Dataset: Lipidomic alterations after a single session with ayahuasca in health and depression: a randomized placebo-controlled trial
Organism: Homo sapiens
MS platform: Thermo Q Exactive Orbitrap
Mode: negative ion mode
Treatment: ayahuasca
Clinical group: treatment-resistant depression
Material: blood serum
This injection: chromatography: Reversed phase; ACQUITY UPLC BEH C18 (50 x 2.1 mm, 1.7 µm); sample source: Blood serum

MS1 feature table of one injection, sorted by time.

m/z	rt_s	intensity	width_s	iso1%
427.2337	758	2.1e5	8	-
337.2058	758	1.9e5	5	-
116.9209	759	4.8e5	52	-
382.3409	759	3.7e5	21	-
478.2294	759	2.7e5	18	-
353.2697	759	2.5e5	4	-
279.1637	759	2.3e5	9	-
425.3637	759	2.2e5	6	-
395.1662	759	2.2e5	12	-
341.2062	759	2.2e5	11	-
360.0168	760	3.2e5	42	-
469.1577	760	2.9e5	11	-
487.2906	760	2.6e5	29	-
391.2339	760	2.4e5	9	-
288.0308	760	1.7e5	4	-
509.3543	761	3.1e5	17	-
347.2077	761	3.0e5	8	-
379.2517	761	2.6e5	6	-
433.2441	761	2.3e5	12	-
413.3273	761	2.2e5	8	-
425.1947	761	1.9e5	6	-
295.0954	761	3.5e5	36	-
437.1947	761	3.2e5	6	-
358.9616	761	2.3e5	6	-
295.1316	761	2.2e5	7	-
281.1746	761	2.1e5	9	-
153.0227	761	2.0e5	4	-
145.0870	762	2.5e5	5	-
297.1705	762	2.4e5	11	-
203.9826	762	2.3e5	3	-
241.0714	763	3.3e5	9	-
452.2139	763	2.6e5	17	-
508.2397	763	2.7e5	39	-
385.2597	763	2.3e5	9	-
353.2157	763	2.2e5	12	-
494.2242	764	3.8e5	90	-
309.1111	764	3.6e5	77	-
392.1565	764	3.4e5	19	-
536.2712	764	3.4e5	28	-
478.2291	764	3.4e5	11	-
110.9758	764	3.2e5	47	-
399.2387	764	3.1e5	24	-
369.1680	764	3.0e5	6	-
381.1321	764	2.9e5	13	-
397.1997	764	2.7e5	30	-
208.0155	764	2.4e5	19	-
594.3132	764	2.4e5	4	-
406.1717	764	2.1e5	10	-
297.1346	765	2.8e5	16	-
418.2151	765	2.6e5	9	-
247.1185	765	2.3e5	4	-
160.9739	765	2.3e5	7	-
159.9789	765	1.8e5	4	-
423.1793	766	3.8e5	44	-
343.0370	766	3.1e5	37	-
425.2761	766	2.7e5	19	-
159.1026	766	2.3e5	10	-
207.0663	766	1.8e5	6	-
321.1112	766	3.7e5	53	-
397.3322	766	2.6e5	16	-
427.2335	766	2.5e5	6	-
371.2438	766	2.2e5	7	-
227.0537	766	2.1e5	7	-
317.1243	766	2.0e5	9	-
313.2022	766	1.9e5	11	-
334.9705	767	1.7e5	7	-
377.1371	767	1.7e5	4	-
495.4415	768	2.4e5	6	-
531.3174	768	2.2e5	14	-
168.0302	768	2.0e5	8	-
132.9234	768	1.6e5	4	-
396.1462	768	4.8e5	37	-
751.5683	768	2.8e5	10	-
550.2862	768	2.6e5	5	-
411.1624	768	2.5e5	4	-
421.1637	768	2.5e5	4	-
320.1098	768	2.4e5	12	-
492.2454	768	2.4e5	8	-
522.2555	768	2.3e5	14	-
383.3168	768	2.2e5	9	-
469.1579	768	2.0e5	4	-
284.9906	768	2.0e5	4	-
248.5817	768	1.9e5	5	-
341.2229	769	2.5e5	22	-
465.2262	769	2.4e5	7	-
156.9908	769	1.8e5	5	-
341.1372	770	3.9e5	26	-
425.1952	770	2.6e5	13	-
325.1060	770	2.2e5	13	-
357.1559	771	2.9e5	10	-
464.2136	771	2.5e5	13	-
327.2180	771	2.5e5	11	-
186.0312	771	2.2e5	9	-
459.2235	771	2.1e5	9	-
323.2207	771	1.9e5	4	-
253.0849	771	1.8e5	14	-
343.1402	771	2.0e5	6	-
269.1032	771	1.9e5	8	-
118.9183	771	1.8e5	6	-
319.1763	772	2.8e5	9	-
434.2032	772	2.2e5	13	-
455.2053	772	2.1e5	21	-
445.2078	772	2.0e5	4	-
351.1216	773	4.6e5	35	-
381.1686	773	4.5e5	23	-
436.1824	773	4.2e5	44	-
335.1267	773	3.7e5	69	-
437.1950	773	3.7e5	25	-
309.1733	773	3.7e5	20	-
424.1794	773	3.5e5	33	-
509.2522	773	3.4e5	28	-
380.1570	773	3.2e5	16	-
286.0031	773	2.5e5	32	-
453.1897	773	2.3e5	3	-
615.3233	773	2.0e5	6	-
531.2819	773	2.0e5	5	-
125.0432	773	2.0e5	4	-
307.0955	773	4.3e5	39	-
415.1740	773	2.4e5	11	-
178.1237	773	2.2e5	8	-
439.2105	773	1.9e5	15	-
406.1717	773	1.9e5	9	-
337.1061	773	1.9e5	24	-
525.2472	774	2.1e5	19	-
423.4206	774	2.1e5	9	-
214.1531	774	2.0e5	9	-
337.1424	775	3.3e5	42	-
453.2261	776	2.9e5	18	-
449.1950	776	2.2e5	14	-
397.2445	776	2.2e5	8	-
301.0780	776	2.0e5	8	-
339.1216	776	2.0e5	12	-
385.2597	776	1.9e5	9	-
222.9521	776	5.0e5	26	-
206.9746	776	5.0e5	13	-
353.1735	776	3.6e5	51	-
182.9500	776	2.6e5	15	-
644.5577	776	1.8e5	4	-
297.2071	776	1.5e5	4	-
395.1839	777	3.3e5	42	-
293.0800	777	2.9e5	52	-
323.1266	777	2.9e5	26	-
117.0558	777	2.6e5	6	-
517.3008	777	2.5e5	21	-
295.1314	777	2.2e5	17	-
101.0608	777	2.0e5	7	-
409.1997	777	2.0e5	6	-
153.0226	777	1.9e5	9	-
197.9302	778	3.9e5	31	-
155.9111	778	3.4e5	15	-
232.9120	778	3.3e5	12	-
469.2210	778	2.7e5	16	-
355.1529	778	2.6e5	23	-
286.9688	778	2.2e5	5	-
552.2663	778	2.1e5	8	-
293.1164	778	2.0e5	4	-
355.1762	778	1.8e5	8	-
203.1289	778	1.6e5	6	-
453.2081	778	1.6e5	7	-
313.2751	778	1.5e5	7	-
409.1635	778	5.1e5	58	-
473.2816	778	3.5e5	17	-
381.1321	778	2.9e5	5	-
157.9082	778	2.6e5	14	-
407.1478	778	2.5e5	14	-
395.1477	778	2.5e5	29	-
211.0976	778	2.3e5	4	-
507.2370	778	2.0e5	13	-
467.3744	778	1.9e5	6	-
287.0447	778	1.9e5	7	-
139.0765	778	1.9e5	9	-
501.2706	778	1.7e5	4	-
369.1272	779	4.9e5	18	-
349.1421	779	4.3e5	21	-
279.1006	779	3.1e5	50	-
241.0718	779	2.7e5	11	-
179.9556	779	2.6e5	16	-
363.1218	779	2.0e5	11	-
319.1400	779	1.9e5	10	-
283.2283	779	1.9e5	6	-
108.9965	780	3.7e5	45	-
187.0612	780	3.5e5	48	-
339.1579	780	3.0e5	40	-
200.9047	780	2.7e5	13	-
492.2455	780	2.3e5	11	-
380.1570	780	2.1e5	6	-
422.1669	780	1.8e5	5	-
291.1008	780	1.8e5	5	-
351.1579	781	2.7e5	23	-
259.0824	781	2.6e5	39	-
334.9706	781	2.0e5	11	-
447.2235	781	2.0e5	7	-
341.2229	781	2.0e5	10	-
328.1684	781	1.7e5	11	-
173.8857	781	4.4e5	16	-
144.8697	781	2.8e5	13	-
508.2399	781	2.0e5	6	-
175.0013	781	2.0e5	9	-
395.1659	781	2.0e5	17	-
486.3095	781	1.9e5	18	-
